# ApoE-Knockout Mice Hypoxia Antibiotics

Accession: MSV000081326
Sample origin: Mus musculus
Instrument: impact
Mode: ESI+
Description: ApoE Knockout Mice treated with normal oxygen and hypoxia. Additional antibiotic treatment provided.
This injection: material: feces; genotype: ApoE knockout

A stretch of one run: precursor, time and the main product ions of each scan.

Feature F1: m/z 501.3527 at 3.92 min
above 50% of base peak: 501.3531
15-50%: 184.0745
below 15%: 86.0954 / 110.0719 / 124.9962 / 147.1133 / 151.1109 / 171.0814 / 185.0779 / 186.0773 / 190.9676 / 215.1372 / 227.1072 / 234.1534 / 239.9912 / 240.0992 / 303.1610 / 335.2568 / 385.3543 / 392.1012 / 443.2561 / 482.3417 / 499.2784 / 499.3345

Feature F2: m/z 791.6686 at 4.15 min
above 50% of base peak: 184.0746 / 407.3256 / 425.3381
15-50%: 408.3287 / 426.3456
below 15%: 95.0844 / 98.9800 / 109.1006 / 125.0022 / 140.0695 / 185.0815 / 198.1644 / 202.0943 / 239.2471 / 249.1405 / 267.0956 / 298.1923 / 313.2679 / 369.2008 / 385.3424 / 409.3429 / 418.9047 / 425.2429 / 427.3438 / 443.3344 / 449.3642 / 493.7175 / 630.8576

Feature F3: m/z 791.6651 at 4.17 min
above 50% of base peak: 184.0745 / 407.3280 / 425.3382
15-50%: 408.3316 / 426.3403
below 15%: 79.9009 / 86.0955 / 125.1314 / 146.9565 / 185.0759 / 186.0751 / 187.0119 / 187.0800 / 217.1653 / 244.1119 / 257.0924 / 355.1830 / 407.2446 / 427.2497 / 439.3200 / 450.3812 / 487.1819 / 492.0994 / 506.3683 / 530.2634 / 570.8275 / 605.5090 / 789.5040

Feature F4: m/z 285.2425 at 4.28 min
above 50% of base peak: 180.0816
15-50%: 181.0833
below 15%: 95.0883 / 107.0861 / 123.1226 / 127.1119 / 130.9583 / 131.0905 / 134.0090 / 157.0681 / 158.0980 / 163.1506 / 167.0732 / 168.0802 / 175.1214 / 183.0957 / 192.8716 / 197.1118 / 214.1240 / 228.9748 / 258.1855 / 272.1409

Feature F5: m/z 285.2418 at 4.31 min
above 50% of base peak: 180.0818
below 15%: 107.0861 / 137.1252 / 151.1184 / 167.0737 / 168.0819 / 179.0647 / 181.0854 / 182.0928 / 183.1068 / 184.1310 / 198.1175 / 213.0269 / 226.0553 / 260.1571 / 276.1337

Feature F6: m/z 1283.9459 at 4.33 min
above 50% of base peak: 184.0738
15-50%: 524.3715 / 760.5833
below 15%: 104.1068 / 185.0776 / 186.0851 / 506.3623 / 522.3418 / 525.3760 / 526.3771 / 538.3846 / 546.3511 / 547.3497 / 758.5682 / 759.5715 / 760.5016 / 761.5861 / 762.5892 / 1281.9327 / 1283.9480

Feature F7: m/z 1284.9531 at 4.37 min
above 50% of base peak: 184.0738
15-50%: 524.3704 / 760.5823
below 15%: 104.1071 / 105.1123 / 185.0764 / 487.2766 / 506.3607 / 525.3709 / 526.3782 / 538.3942 / 546.3505 / 758.5663 / 759.5696 / 761.5867 / 762.5933 / 1281.9312 / 1282.9388 / 1284.9447

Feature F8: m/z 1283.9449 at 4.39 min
above 50% of base peak: 184.0746
15-50%: 524.3704 / 760.5816
below 15%: 104.1059 / 185.0766 / 525.3747 / 526.3804 / 538.3828 / 546.3532 / 758.5706 / 759.5723 / 760.4624 / 761.5878 / 762.5842 / 1281.9224 / 1283.9447

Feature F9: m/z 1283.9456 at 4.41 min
above 50% of base peak: 184.0743
15-50%: 524.3714 / 525.3707 / 760.5842
below 15%: 104.1086 / 185.0766 / 198.0874 / 315.1422 / 341.3042 / 506.3615 / 538.3940 / 539.3963 / 546.3582 / 547.3488 / 758.5703 / 759.5727 / 760.4416 / 761.4619 / 761.5847 / 762.6016 / 1281.9308 / 1283.9486

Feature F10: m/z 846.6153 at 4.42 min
above 50% of base peak: 487.2801 / 546.3521
15-50%: 104.1071 / 488.2825 / 547.3550
below 15%: 105.1113 / 146.9814 / 341.3043 / 489.2850 / 548.3594

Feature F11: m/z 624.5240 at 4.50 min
above 50% of base peak: 323.2556 / 622.0287
15-50%: 324.2590
below 15%: 325.2601 / 331.9541 / 393.9683 / 413.9790 / 415.9751 / 455.9884 / 475.9952 / 477.9886 / 540.0039 / 558.0159

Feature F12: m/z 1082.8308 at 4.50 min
above 50% of base peak: 782.5654
15-50%: 146.9819 / 599.4993 / 723.4922 / 780.5507 / 781.5511 / 783.5677 / 784.5723
below 15%: 86.0958 / 164.9929 / 575.5024 / 577.5201 / 578.5189 / 597.4860 / 598.4865 / 600.5042 / 721.4757 / 722.4811 / 724.4959 / 725.5021 / 785.5782

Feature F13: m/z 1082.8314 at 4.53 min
above 50% of base peak: 782.5639
15-50%: 146.9822 / 599.4999 / 723.4910 / 724.4952 / 780.5503 / 781.5502 / 783.5687
below 15%: 86.0966 / 147.9865 / 164.9942 / 265.2487 / 467.2535 / 546.3419 / 575.5076 / 576.5056 / 577.5219 / 578.5221 / 597.4842 / 598.4860 / 600.5037 / 601.5018 / 721.4777 / 722.4869 / 725.5004 / 784.5713 / 785.5742

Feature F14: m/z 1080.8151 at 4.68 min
above 50% of base peak: 782.5651
15-50%: 146.9820 / 599.5007 / 721.4784 / 723.4933 / 724.4929 / 780.5500 / 781.5523 / 783.5676
below 15%: 86.0967 / 164.9927 / 575.5047 / 577.5182 / 578.5229 / 597.4880 / 598.4879 / 600.5030 / 722.4806 / 725.4936 / 784.5714 / 785.5706 / 786.5702

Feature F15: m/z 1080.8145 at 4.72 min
above 50% of base peak: 782.5641
15-50%: 146.9820 / 599.4979 / 721.4762 / 723.4905 / 724.4955 / 780.5491 / 781.5521 / 783.5689
below 15%: 86.0942 / 164.9926 / 467.2498 / 575.5027 / 576.5041 / 577.5189 / 578.5248 / 597.4832 / 598.4841 / 600.5024 / 601.5035 / 722.4786 / 725.4991 / 784.5727

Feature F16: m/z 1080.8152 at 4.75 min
above 50% of base peak: 146.9821 / 782.5632 / 783.5647
15-50%: 599.4981 / 721.4717 / 723.4925 / 724.4900 / 780.5508 / 781.5511
below 15%: 86.0968 / 164.9908 / 184.0721 / 467.2592 / 575.5049 / 575.5517 / 577.4783 / 577.5181 / 578.5217 / 597.4857 / 598.4865 / 599.4335 / 600.5049 / 601.5059 / 722.4808 / 756.5547 / 784.4983 / 784.5717 / 785.5778

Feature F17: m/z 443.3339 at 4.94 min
above 50% of base peak: 443.3336
below 15%: 109.1020 / 123.1102 / 131.0882 / 135.1224 / 144.0661 / 149.0277 / 149.0930 / 155.0183 / 165.0920 / 165.1192 / 175.1530 / 184.0742 / 185.1403 / 187.1547 / 202.1084 / 213.1599 / 223.1543 / 235.1754 / 259.7236 / 385.3533 / 441.2889

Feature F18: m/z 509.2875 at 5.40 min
above 50% of base peak: 509.2851
below 15%: 93.0718 / 104.1067 / 135.1140 / 142.0346 / 151.0498 / 161.1303 / 184.0759 / 198.0819 / 204.0324 / 206.0656 / 217.1971 / 234.0865 / 247.2487 / 272.1048 / 273.2547 / 296.2149 / 367.1902 / 369.3169 / 369.3585 / 370.3611 / 373.2073

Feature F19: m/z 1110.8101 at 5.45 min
above 50% of base peak: 782.5674
15-50%: 146.9825 / 599.5014 / 721.4658 / 723.4933 / 724.4892 / 780.5489 / 783.5684
below 15%: 86.0961 / 95.0902 / 147.9887 / 164.9930 / 184.0806 / 315.2412 / 441.2602 / 577.5219 / 578.5126 / 600.5021 / 602.5090 / 700.4489 / 722.4578 / 725.4919 / 781.5510 / 782.3804 / 782.4812 / 782.7334 / 784.5653 / 785.5771

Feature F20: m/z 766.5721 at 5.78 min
above 50% of base peak: 184.0737
15-50%: 185.0770
below 15%: 124.9970 / 146.9833 / 186.0784 / 709.4760 / 710.4880

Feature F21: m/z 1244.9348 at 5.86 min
above 50% of base peak: 780.5511 / 782.5643 / 783.5667
15-50%: 146.9828 / 597.4833 / 599.4982 / 721.4769 / 723.4939 / 781.5522
below 15%: 86.0979 / 95.0844 / 466.2390 / 575.4993 / 576.5206 / 577.5116 / 578.5210 / 598.4895 / 600.5078 / 601.5077 / 641.2335 / 722.3486 / 722.4822 / 722.7715 / 724.4962 / 725.4977 / 783.3709 / 784.5770 / 785.5704

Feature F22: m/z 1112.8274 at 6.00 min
above 50% of base peak: 782.5614 / 783.5695
15-50%: 146.9833 / 599.4949 / 721.4775 / 722.4791 / 723.4897 / 724.4924 / 780.5554 / 781.5557 / 784.5735
below 15%: 149.1299 / 164.9935 / 184.0711 / 186.0737 / 467.2654 / 577.5135 / 577.5942 / 578.5258 / 597.4868 / 598.4895 / 599.3925 / 600.5038 / 725.4865 / 782.4754 / 783.4186 / 783.4963 / 785.5704

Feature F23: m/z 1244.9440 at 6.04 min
above 50% of base peak: 782.5660
15-50%: 146.9820 / 599.4977 / 723.4902 / 780.5500 / 781.5572 / 783.5697 / 784.5664
below 15%: 145.0483 / 165.0014 / 184.0722 / 185.0780 / 199.0849 / 204.0779 / 305.9831 / 467.2307 / 575.4401 / 577.5259 / 597.4792 / 598.4822 / 600.4990 / 601.5051 / 721.4808 / 722.4901 / 724.4834 / 780.4277 / 782.3917 / 782.4411

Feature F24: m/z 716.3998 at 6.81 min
above 50% of base peak: 119.0857 / 184.0735
15-50%: 303.1799
below 15%: 86.0894 / 111.0460 / 112.0531 / 117.0960 / 120.0912 / 129.0537 / 133.0630 / 135.0840 / 152.1089 / 171.0137 / 171.0457 / 237.0959 / 251.1162 / 261.1047 / 263.1104 / 271.1362 / 296.1119 / 299.1076 / 304.1794 / 305.1880 / 411.1970 / 497.2012 / 579.3130 / 700.3521 / 701.3605

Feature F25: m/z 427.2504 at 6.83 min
above 50% of base peak: 165.0907 / 232.9968 / 247.0125
15-50%: 164.0826 / 164.9869 / 177.0916 / 179.0000 / 194.9941 / 197.0129 / 198.9908 / 205.1235 / 210.9917 / 213.0049 / 214.9887 / 217.0021 / 219.1375 / 229.0034 / 231.0183 / 248.0109 / 248.9925 / 263.0602 / 265.0728 / 281.0683 / 427.2509
below 15%: 180.9828 / 196.9828 / 246.9786 / 247.0602

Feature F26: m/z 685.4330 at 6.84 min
above 50% of base peak: 685.4334
below 15%: 94.0695 / 119.0847 / 132.0634 / 165.1327 / 184.0747 / 190.0028 / 252.2617 / 254.2836 / 264.2641 / 265.2483 / 266.2076 / 266.2510 / 271.2806 / 282.2781 / 283.2819 / 300.2919 / 302.3080 / 397.3709 / 440.2074 / 441.2057 / 496.2724 / 497.2811 / 498.2803 / 609.4009 / 665.4619 / 679.4580 / 683.5195

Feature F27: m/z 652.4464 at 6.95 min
above 50% of base peak: 218.1548 / 435.3010
15-50%: 219.1606 / 436.3029
below 15%: 95.0863 / 162.1246 / 165.0920 / 217.7819 / 219.0916 / 220.1577 / 221.1557 / 254.2457 / 264.2671 / 264.8425 / 281.7008 / 282.2798 / 282.3094 / 297.3092 / 310.3131 / 318.2927 / 330.2151 / 438.3053 / 439.1430 / 474.0415 / 509.4536 / 510.4533 / 534.8220 / 637.4077

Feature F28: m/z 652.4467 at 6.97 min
above 50% of base peak: 218.1545 / 435.3002
15-50%: 436.3039
below 15%: 81.0657 / 123.1147 / 161.0942 / 168.9212 / 178.1199 / 190.1375 / 219.1599 / 254.2486 / 264.2652 / 266.2748 / 268.2565 / 293.0837 / 309.2592 / 315.2871 / 375.2448 / 376.2129 / 436.2509 / 448.2452 / 504.3313 / 509.4597 / 511.4624 / 540.3487 / 577.2636 / 584.4834 / 636.4567

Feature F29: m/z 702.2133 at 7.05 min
above 50% of base peak: 223.0647 / 299.0627 / 355.0698 / 359.0288
15-50%: 167.0564 / 184.0733 / 225.0437 / 285.0108 / 300.0626 / 341.0182 / 356.0719 / 357.0692 / 360.0304 / 371.1011 / 429.0873
below 15%: 224.0620 / 267.0025 / 268.9821 / 281.0508 / 286.0110 / 297.0813 / 301.0573 / 303.0211 / 361.0262 / 372.1013 / 373.0829 / 374.0829 / 430.0885

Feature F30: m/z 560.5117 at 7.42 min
above 50% of base peak: 264.2679 / 560.5150
below 15%: 124.0624 / 135.1207 / 252.2688 / 262.2624 / 266.2903 / 282.2774 / 286.2989 / 304.3278 / 539.5198 / 558.5648

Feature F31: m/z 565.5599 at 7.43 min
above 50% of base peak: 264.2687 / 282.2793
15-50%: 253.2749 / 265.2681 / 310.3080 / 311.3164
below 15%: 96.0814 / 111.1172 / 222.2335 / 224.1995 / 250.2485 / 252.2719 / 256.2633 / 266.2726 / 270.2721 / 281.2815 / 281.3031 / 283.2867 / 284.2858 / 299.3006 / 300.2935 / 307.3023 / 309.3198 / 327.3364 / 328.3360 / 502.5220 / 549.5574 / 563.3792

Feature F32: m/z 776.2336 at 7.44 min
above 50% of base peak: 299.0633 / 355.0697
15-50%: 167.0567 / 184.0746 / 223.0645 / 225.0437 / 285.0102 / 303.0228 / 341.0192 / 356.0730 / 357.0670 / 359.0283 / 361.0243 / 371.1004 / 372.1019 / 429.0903
below 15%: 227.0253 / 239.0960 / 281.0540 / 282.0546 / 286.0100 / 297.0811 / 298.0825 / 300.0647 / 301.0631 / 360.0262 / 373.0793 / 445.1163

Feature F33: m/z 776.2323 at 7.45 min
above 50% of base peak: 299.0625 / 355.0704 / 359.0277
15-50%: 167.0553 / 223.0634 / 225.0459 / 281.0525 / 285.0114 / 300.0631 / 301.0652 / 356.0693 / 357.0680 / 371.0995 / 373.0848 / 429.0898
below 15%: 184.0739 / 224.0656 / 227.0275 / 266.9987 / 297.0826 / 303.0203 / 341.0173 / 360.0295 / 361.0247 / 372.1053 / 374.0813 / 430.0872 / 445.1214

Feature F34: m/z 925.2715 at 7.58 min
above 50% of base peak: 299.0634 / 355.0716
15-50%: 167.0545 / 223.0634 / 239.0963 / 297.0835 / 300.0608 / 341.0165 / 356.0704 / 357.0667 / 359.0287 / 371.1007 / 372.1038 / 373.0892 / 374.0896 / 429.0881 / 430.0901
below 15%: 146.9807 / 225.0454 / 266.9999 / 281.0521 / 282.0457 / 301.0614 / 343.0127 / 358.0659 / 360.0355 / 432.0812 / 445.1254

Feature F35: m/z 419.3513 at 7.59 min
above 50% of base peak: 153.0542
below 15%: 90.9762 / 111.0394 / 125.0573 / 141.0555 / 142.0585 / 149.0205 / 153.0857 / 154.0586 / 184.0042 / 371.2318 / 419.3551

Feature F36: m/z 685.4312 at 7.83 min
above 50% of base peak: 685.4335
below 15%: 129.0578 / 144.0691 / 159.1389 / 164.0002 / 183.1677 / 199.1407 / 233.1765 / 280.9228 / 282.2728 / 300.2960 / 310.3073 / 329.2607 / 338.2610 / 419.2107 / 441.2076 / 447.1668 / 447.2812 / 500.2788 / 545.4417 / 552.3259 / 574.8694 / 609.3842 / 621.4172 / 668.6655 / 683.4384

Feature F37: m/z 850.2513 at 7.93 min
above 50% of base peak: 355.0700
15-50%: 148.0739 / 167.0546 / 223.0666 / 224.0624 / 225.0444 / 281.0480 / 299.0609 / 301.0568 / 303.0151 / 356.0727 / 357.0717 / 359.0292 / 360.0310 / 371.1001 / 372.1035 / 373.0795 / 429.0854 / 430.0939 / 723.4984
below 15%: 234.1810 / 239.0965 / 273.1932 / 285.0109 / 286.0111 / 287.0089 / 297.0842 / 361.0199

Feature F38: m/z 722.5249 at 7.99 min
above 50% of base peak: 184.0733
15-50%: 175.1336 / 233.1755 / 380.2498 / 438.2948 / 447.2961
below 15%: 87.0460 / 115.0743 / 117.0921 / 157.1256 / 185.0754 / 313.1976 / 331.2043 / 380.7510 / 389.2526 / 408.2584 / 409.2597 / 467.3048 / 496.3258 / 503.3251 / 505.3364 / 525.3476 / 535.4397 / 552.3392 / 554.3749 / 564.3878 / 583.3773 / 621.4178
